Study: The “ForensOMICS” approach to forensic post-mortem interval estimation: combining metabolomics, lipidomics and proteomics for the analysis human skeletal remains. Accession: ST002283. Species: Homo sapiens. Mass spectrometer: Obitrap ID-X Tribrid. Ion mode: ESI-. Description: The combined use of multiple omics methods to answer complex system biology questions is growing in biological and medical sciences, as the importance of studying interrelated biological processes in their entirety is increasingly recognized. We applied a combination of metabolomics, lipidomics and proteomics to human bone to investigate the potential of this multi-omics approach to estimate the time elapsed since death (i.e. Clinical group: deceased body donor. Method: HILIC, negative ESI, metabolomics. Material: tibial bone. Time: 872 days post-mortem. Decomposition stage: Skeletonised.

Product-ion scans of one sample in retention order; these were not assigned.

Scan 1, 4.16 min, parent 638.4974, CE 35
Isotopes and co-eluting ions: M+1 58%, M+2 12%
[90.9829, 26] [190.0874, 31] [210.1458, 29] [212.8992, 29] [229.7833, 22]
[268.8225, 25] [269.7570, 25] [281.2470, 100] [282.9838, 33]

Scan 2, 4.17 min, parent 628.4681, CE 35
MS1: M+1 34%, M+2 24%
[84.9866, 100] [107.1199, 87] [110.1376, 73] [111.9704, 67] [134.1674, 69]
[240.1128, 76] [505.8084, 74]

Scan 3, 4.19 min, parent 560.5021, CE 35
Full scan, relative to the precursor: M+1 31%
[104.9467, 5] [112.9849, 18] [287.2291, 5] [296.2582, 14] [304.1902, 17]
[313.9955, 5] [560.5026, 100]

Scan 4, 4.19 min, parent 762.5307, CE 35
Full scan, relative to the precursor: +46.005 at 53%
[110.0174, 20] [111.8765, 21] [116.0903, 16] [181.0133, 25] [263.7321, 26]
[279.2323, 42] [399.2908, 30] [468.9328, 29] [577.4833, 100] [716.3857, 42]

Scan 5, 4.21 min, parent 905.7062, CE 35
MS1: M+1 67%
[99.1276, 3] [102.9807, 3] [115.1146, 3] [126.1195, 4] [131.0485, 4]
[133.1122, 4] [171.1017, 15] [211.1321, 7] [279.2321, 6] [281.2469, 35]
[291.7347, 5] [293.2106, 17] [298.8718, 5] [311.2211, 74] [321.0193, 6]
[329.2324, 7] [573.4493, 7] [593.4747, 11] [623.4506, 32] [661.1864, 6]
[905.7044, 100]

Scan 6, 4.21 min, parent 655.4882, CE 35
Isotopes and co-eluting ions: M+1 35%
[78.0210, 75] [87.0076, 84] [171.1021, 89] [210.8334, 88] [211.1324, 99]
[287.9276, 82] [299.3001, 84] [378.7899, 85] [474.8274, 100] [503.5393, 92]
[596.0032, 92] [619.4990, 93]

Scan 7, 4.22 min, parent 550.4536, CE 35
[75.9198, 22] [82.8773, 21] [101.9994, 24] [112.9410, 23] [253.2171, 32]
[267.1952, 53] [268.1983, 51] [280.1944, 24] [281.2476, 48] [282.2504, 82]
[295.2272, 41] [296.2298, 77] [436.8144, 25] [456.3226, 25] [490.4237, 30]
[495.3240, 28] [550.4534, 100]

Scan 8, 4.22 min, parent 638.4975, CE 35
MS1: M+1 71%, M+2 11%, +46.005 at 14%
[93.1032, 21] [242.8490, 18] [247.8690, 21] [281.2470, 100] [307.1660, 21]
[454.2413, 21] [523.3350, 23] [632.4222, 22]

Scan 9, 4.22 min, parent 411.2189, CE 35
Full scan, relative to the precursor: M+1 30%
[99.9253, 8] [100.9329, 5] [104.9319, 5] [104.9357, 5] [115.9935, 6]
[116.9278, 43] [117.1056, 4] [118.1421, 5] [145.0453, 4] [148.1484, 5]
[411.2188, 100]

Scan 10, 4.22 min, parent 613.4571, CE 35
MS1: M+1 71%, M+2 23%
[89.9793, 9] [274.1603, 11] [279.2319, 17] [281.2475, 45] [295.2264, 23]
[428.1950, 10] [577.4818, 100]

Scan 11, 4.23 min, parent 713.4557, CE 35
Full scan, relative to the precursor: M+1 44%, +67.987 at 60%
[112.9857, 62] [122.9107, 17] [140.0333, 17] [238.8965, 17] [279.2333, 49]
[281.2496, 50] [295.2280, 27] [297.2439, 66] [383.7534, 16] [384.0860, 16]
[432.1135, 18] [441.2534, 26] [535.7287, 18] [577.4832, 21] [585.1514, 18]
[599.4690, 48] [610.3989, 28] [619.8809, 16] [645.4739, 100]

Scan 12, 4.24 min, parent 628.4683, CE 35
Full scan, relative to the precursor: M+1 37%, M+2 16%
[95.9517, 77] [305.7691, 88] [311.8703, 93] [457.0704, 86] [542.7184, 100]
[594.1068, 90]

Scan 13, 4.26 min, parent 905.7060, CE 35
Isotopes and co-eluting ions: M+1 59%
[94.8997, 3] [124.8808, 4] [128.9460, 4] [141.0668, 4] [157.1521, 4]
[167.9579, 5] [171.1018, 15] [228.2678, 6] [276.3011, 5] [279.2319, 10]
[281.2474, 35] [293.2108, 12] [311.2211, 81] [329.2318, 7] [359.2717, 6]
[463.4969, 5] [497.7243, 6] [573.4521, 8] [593.4756, 12] [623.4503, 39]
[667.6646, 8] [905.7051, 100]

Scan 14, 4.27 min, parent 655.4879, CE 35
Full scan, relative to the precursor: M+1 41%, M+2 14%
[78.8122, 12] [105.8697, 13] [145.3619, 15] [161.5686, 14] [167.6946, 12]
[171.1018, 15] [173.4007, 51] [173.4101, 100] [192.7342, 15] [196.7163, 14]
[250.6838, 12] [279.6604, 13] [289.5083, 13]

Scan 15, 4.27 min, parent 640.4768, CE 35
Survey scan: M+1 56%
[85.9334, 11] [100.9329, 15] [101.1181, 12] [218.8648, 12] [224.8323, 13]
[237.2168, 13] [240.8926, 16] [257.7113, 12] [273.3359, 15] [279.2320, 38]
[281.2469, 20] [311.2219, 15] [313.2362, 27] [448.7764, 13] [463.2717, 100]
[476.2656, 13] [505.3193, 91] [519.9969, 14] [573.4492, 23] [595.3685, 86]

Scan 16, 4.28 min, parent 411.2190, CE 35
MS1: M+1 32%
[78.9184, 5] [81.9485, 5] [99.9252, 9] [112.9223, 5] [116.9280, 29]
[204.0615, 6] [223.8687, 5] [234.9951, 6] [251.1447, 5] [264.8814, 5]
[327.1459, 6] [370.8144, 5] [411.2191, 100]

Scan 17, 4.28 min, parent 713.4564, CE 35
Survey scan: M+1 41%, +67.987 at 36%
[110.9759, 22] [112.9857, 82] [194.8775, 20] [279.2329, 27] [281.2492, 91]
[295.2279, 55] [297.2440, 21] [441.2533, 23] [570.1694, 26] [577.4841, 40]
[599.4658, 36] [610.3983, 26] [645.4744, 100]

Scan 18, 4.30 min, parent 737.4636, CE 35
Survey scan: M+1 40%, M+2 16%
[100.9329, 88] [107.1256, 15] [113.1321, 14] [113.1365, 17] [115.9200, 48]
[155.9566, 19] [158.9744, 100] [158.9809, 20] [241.2419, 19] [255.0227, 18]
[288.1457, 21] [314.0710, 24] [494.6835, 25] [567.1785, 25]

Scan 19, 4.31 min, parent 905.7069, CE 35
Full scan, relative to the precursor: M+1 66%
[112.0919, 4] [113.1443, 3] [171.1020, 11] [179.9510, 5] [187.1597, 4]
[196.2509, 5] [203.2439, 5] [211.1326, 6] [249.0025, 5] [266.8734, 5]
[279.2315, 14] [281.2473, 31] [293.2108, 14] [301.0431, 6] [311.2212, 60]
[329.2309, 7] [542.6678, 6] [593.4763, 14] [623.4501, 37] [717.2330, 6]
[905.7052, 100]

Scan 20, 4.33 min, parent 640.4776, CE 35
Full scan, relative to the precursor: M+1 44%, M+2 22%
[88.9943, 86] [161.9430, 100] [215.9487, 89] [540.5373, 87] [611.5313, 96]

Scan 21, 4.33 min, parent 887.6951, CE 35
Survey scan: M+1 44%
[96.0134, 8] [96.0249, 7] [112.1200, 9] [127.8666, 9] [180.8266, 14]
[293.2113, 17] [308.0915, 16] [394.7910, 16] [605.4407, 20] [641.2950, 16]
[809.6183, 20] [827.6247, 26] [887.6959, 100]

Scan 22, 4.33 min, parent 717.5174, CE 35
[82.9283, 13] [168.0426, 14] [196.0521, 15] [254.1124, 15] [298.7969, 13]
[403.2263, 17] [510.1725, 16] [544.1724, 14] [633.5266, 15] [657.5009, 100]

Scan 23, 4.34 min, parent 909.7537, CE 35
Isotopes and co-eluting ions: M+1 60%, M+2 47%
[103.9202, 11] [110.1226, 8] [119.1205, 9] [125.0202, 11] [151.8462, 11]
[170.8935, 14] [231.1324, 17] [242.2767, 14] [267.1243, 15] [281.2471, 67]
[295.2260, 44] [383.2136, 15] [577.4808, 100] [662.5588, 16] [808.0997, 15]

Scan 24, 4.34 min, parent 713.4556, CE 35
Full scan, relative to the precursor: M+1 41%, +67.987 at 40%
[85.0876, 17] [94.9999, 17] [108.8906, 19] [112.9858, 73] [156.8727, 18]
[177.8979, 16] [200.0562, 18] [200.1583, 17] [277.7480, 19] [279.2333, 27]
[281.2492, 100] [285.1694, 19] [295.2283, 37] [410.4857, 21] [451.6819, 19]
[518.4642, 19] [518.6671, 19] [577.4860, 29] [599.4677, 42] [610.4012, 24]
[615.7748, 18] [645.4734, 84]

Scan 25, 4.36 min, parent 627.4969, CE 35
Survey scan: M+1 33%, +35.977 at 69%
[188.8485, 36] [236.9820, 34] [281.2474, 100] [295.2272, 35] [307.8418, 32]
[329.2488, 32] [345.2420, 61] [378.1024, 35] [388.9581, 36] [413.1923, 33]
[627.4964, 80]

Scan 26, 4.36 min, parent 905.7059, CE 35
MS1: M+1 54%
[102.0966, 4] [147.0883, 4] [171.1021, 12] [181.1228, 6] [201.1133, 5]
[227.0325, 5] [281.2471, 40] [282.7434, 6] [293.2111, 8] [311.2210, 64]
[329.2312, 10] [502.5464, 6] [573.4473, 9] [593.4749, 11] [623.4499, 34]
[905.7042, 100]

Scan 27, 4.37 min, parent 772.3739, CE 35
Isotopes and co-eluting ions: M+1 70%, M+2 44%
[85.0359, 9] [91.8700, 13] [95.9001, 12] [100.9328, 75] [115.9201, 36]
[116.0814, 12] [126.9916, 15] [158.9744, 100] [168.8675, 17] [205.8523, 20]
[269.2578, 19] [355.1664, 23] [462.2856, 83] [584.9620, 25] [594.3801, 73]
[644.6111, 23] [726.4773, 91]

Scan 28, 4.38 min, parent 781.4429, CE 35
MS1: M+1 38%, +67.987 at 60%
[95.8634, 33] [100.9329, 56] [112.9850, 90] [130.0020, 42] [133.8500, 39]
[165.9316, 48] [281.2484, 100] [311.7900, 65] [445.9357, 61] [645.4658, 94]

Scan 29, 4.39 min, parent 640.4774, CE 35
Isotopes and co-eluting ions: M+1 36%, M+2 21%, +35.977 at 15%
[96.1217, 84] [218.2385, 72] [305.6774, 76] [394.8087, 98] [407.7152, 81]
[430.4441, 87] [433.8500, 73] [576.4984, 100]

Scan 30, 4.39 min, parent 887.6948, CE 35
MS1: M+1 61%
[93.0547, 13] [104.9373, 18] [141.1828, 22] [149.8192, 24] [205.0193, 24]
[263.0956, 25] [279.2289, 29] [281.2466, 32] [311.2231, 35] [445.3299, 30]
[445.8986, 27] [675.4539, 34] [773.6652, 32] [841.8547, 29] [883.5805, 31]
[887.6925, 100]

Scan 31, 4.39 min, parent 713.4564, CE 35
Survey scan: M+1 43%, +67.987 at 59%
[94.8792, 17] [112.9857, 69] [147.9455, 16] [243.8354, 15] [276.8176, 18]
[279.2328, 35] [281.2496, 51] [295.2291, 44] [297.2432, 28] [302.3644, 16]
[460.8668, 17] [599.4694, 19] [645.4738, 100]

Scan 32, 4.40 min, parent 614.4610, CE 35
[79.9788, 74] [82.9988, 92] [83.9641, 81] [96.0392, 78] [97.0834, 100]
[104.8592, 73] [141.8528, 100] [155.8183, 82] [270.0115, 96] [459.4460, 83]
[466.0150, 80]

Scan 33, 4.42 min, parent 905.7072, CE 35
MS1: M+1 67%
[102.8688, 5] [105.0647, 6] [119.9125, 7] [134.0263, 6] [138.0665, 7]
[166.9835, 9] [171.1017, 12] [211.1326, 11] [281.2466, 33] [311.2211, 72]
[376.4381, 10] [593.4789, 10] [623.4495, 30] [791.0159, 11] [905.7043, 100]

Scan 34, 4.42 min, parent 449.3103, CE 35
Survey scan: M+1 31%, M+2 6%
[72.1021, 46] [176.1715, 48] [255.2321, 100] [257.7721, 45] [318.7947, 46]

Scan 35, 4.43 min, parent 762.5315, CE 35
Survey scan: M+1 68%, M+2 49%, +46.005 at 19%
[105.0506, 10] [112.9847, 9] [116.8503, 10] [173.0121, 12] [254.9042, 14]
[279.2310, 34] [281.2471, 40] [295.2257, 20] [297.2418, 21] [324.7070, 21]
[378.7371, 15] [569.3962, 14] [577.4812, 100] [637.2927, 14]

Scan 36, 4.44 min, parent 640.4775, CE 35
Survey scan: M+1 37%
[80.9877, 19] [156.8939, 20] [232.2300, 17] [246.1290, 17] [259.9841, 21]
[294.6919, 18] [505.2350, 18] [576.4964, 100]

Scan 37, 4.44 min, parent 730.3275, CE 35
[92.9725, 13] [100.9335, 26] [104.8866, 12] [115.9208, 13] [149.0992, 12]
[158.9756, 38] [166.8639, 12] [182.9088, 13] [201.9490, 12] [244.9278, 13]
[388.9879, 12] [462.2885, 41] [552.3382, 63] [594.3849, 43] [684.4358, 100]
[703.0096, 13] [710.5295, 15]

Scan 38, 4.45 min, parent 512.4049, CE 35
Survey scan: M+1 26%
[83.8853, 55] [130.1234, 59] [203.1549, 63] [211.8777, 60] [309.2103, 71]
[334.0729, 88] [466.1685, 100]

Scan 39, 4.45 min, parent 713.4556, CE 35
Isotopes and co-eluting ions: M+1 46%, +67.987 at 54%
[112.9818, 20] [112.9858, 70] [124.1056, 17] [142.9017, 17] [206.1083, 17]
[279.2335, 54] [281.2479, 34] [295.2283, 37] [297.2440, 39] [467.1077, 16]
[482.7474, 15] [485.2331, 16] [577.4811, 44] [599.4668, 32] [645.4747, 100]

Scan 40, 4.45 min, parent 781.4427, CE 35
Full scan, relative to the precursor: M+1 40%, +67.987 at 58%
[91.0244, 19] [91.9413, 16] [104.8927, 21] [104.9226, 22] [109.0925, 20]
[112.9849, 34] [116.1105, 20] [124.1545, 28] [168.1323, 30] [221.7828, 34]
[268.8200, 34] [279.2300, 45] [281.2466, 56] [442.6702, 50] [452.9952, 34]
[517.8377, 41] [645.4661, 100] [673.7203, 44] [747.4230, 39]

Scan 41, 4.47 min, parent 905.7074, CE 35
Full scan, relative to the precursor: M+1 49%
[103.9347, 6] [104.9094, 9] [108.1088, 8] [168.9702, 9] [171.1017, 17]
[184.0156, 9] [281.2475, 24] [293.2104, 12] [311.2209, 82] [329.2327, 16]
[360.3902, 10] [469.1069, 11] [496.1158, 12] [508.0829, 12] [535.5120, 11]
[579.0898, 12] [623.4510, 36] [680.4650, 14] [905.7050, 100]

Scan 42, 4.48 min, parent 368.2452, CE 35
[156.9975, 21] [179.0183, 9] [183.0499, 14] [199.0446, 21] [224.0761, 65]
[226.0192, 10] [251.9976, 8] [268.0656, 20] [296.0971, 46] [324.0916, 100]

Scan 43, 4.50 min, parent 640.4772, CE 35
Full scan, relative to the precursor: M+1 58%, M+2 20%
[243.7437, 39] [251.0719, 38] [276.7345, 39] [313.3086, 50] [576.5006, 100]
[580.2548, 42] [605.7416, 41]

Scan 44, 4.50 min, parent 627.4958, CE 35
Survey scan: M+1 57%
[181.9679, 22] [279.2318, 38] [281.2477, 100] [332.9130, 26] [345.2416, 57]
[346.2581, 28] [612.7037, 25] [627.4968, 100]

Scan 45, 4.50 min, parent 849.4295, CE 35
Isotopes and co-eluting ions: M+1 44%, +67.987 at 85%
[91.0644, 30] [112.9849, 100] [123.0257, 42] [134.1235, 45] [181.9109, 53]
[206.0163, 72] [253.0352, 56] [281.2462, 62] [287.7602, 63] [296.3405, 62]
[297.7027, 61] [304.7890, 61] [484.1180, 65] [599.4659, 77] [705.5443, 73]

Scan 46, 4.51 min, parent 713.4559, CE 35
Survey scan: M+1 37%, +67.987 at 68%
[92.8688, 13] [104.0347, 13] [112.9859, 48] [132.8767, 14] [161.1188, 13]
[207.1125, 13] [262.9770, 12] [265.9285, 13] [269.8857, 12] [277.2162, 15]
[279.2332, 35] [281.2491, 61] [295.2282, 27] [297.2441, 24] [351.0934, 13]
[358.8963, 14] [382.4687, 13] [391.4400, 13] [468.3138, 13] [577.4882, 20]
[599.4666, 21] [645.4738, 100]

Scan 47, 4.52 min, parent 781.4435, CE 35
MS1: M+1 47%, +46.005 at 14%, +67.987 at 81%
[103.8961, 14] [104.9334, 12] [104.9376, 16] [112.9849, 48] [122.1423, 16]
[138.1474, 18] [281.2471, 52] [295.2263, 34] [376.8659, 23] [531.9703, 24]
[575.3159, 30] [599.4623, 27] [645.4686, 100]

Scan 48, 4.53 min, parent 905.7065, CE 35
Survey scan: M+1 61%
[93.9131, 7] [103.9386, 9] [104.8982, 13] [111.8744, 8] [123.0118, 10]
[124.8790, 8] [149.1779, 11] [171.1016, 21] [183.7982, 12] [211.1327, 16]
[281.2466, 44] [293.2108, 20] [311.0798, 13] [311.2210, 95] [329.2296, 15]
[396.9440, 13] [593.4767, 19] [623.4491, 35] [671.4753, 14] [905.7052, 100]

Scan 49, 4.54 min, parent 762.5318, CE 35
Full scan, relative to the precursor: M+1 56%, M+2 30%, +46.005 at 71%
[93.0903, 9] [104.9303, 11] [122.8727, 11] [144.0728, 13] [265.0388, 14]
[281.2469, 100] [283.1275, 17] [295.2259, 50] [297.2432, 19] [483.5282, 17]
[553.7342, 17] [577.4810, 99]

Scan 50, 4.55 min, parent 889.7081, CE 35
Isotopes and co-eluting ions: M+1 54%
[118.8704, 10] [311.2188, 27] [313.2386, 15] [400.1204, 17] [486.0343, 16]
[531.9240, 18] [581.6722, 18] [593.4750, 28] [889.7077, 100]

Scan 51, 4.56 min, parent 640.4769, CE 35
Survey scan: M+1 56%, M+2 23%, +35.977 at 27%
[104.8750, 31] [224.7408, 32] [576.4978, 100] [630.9140, 26]
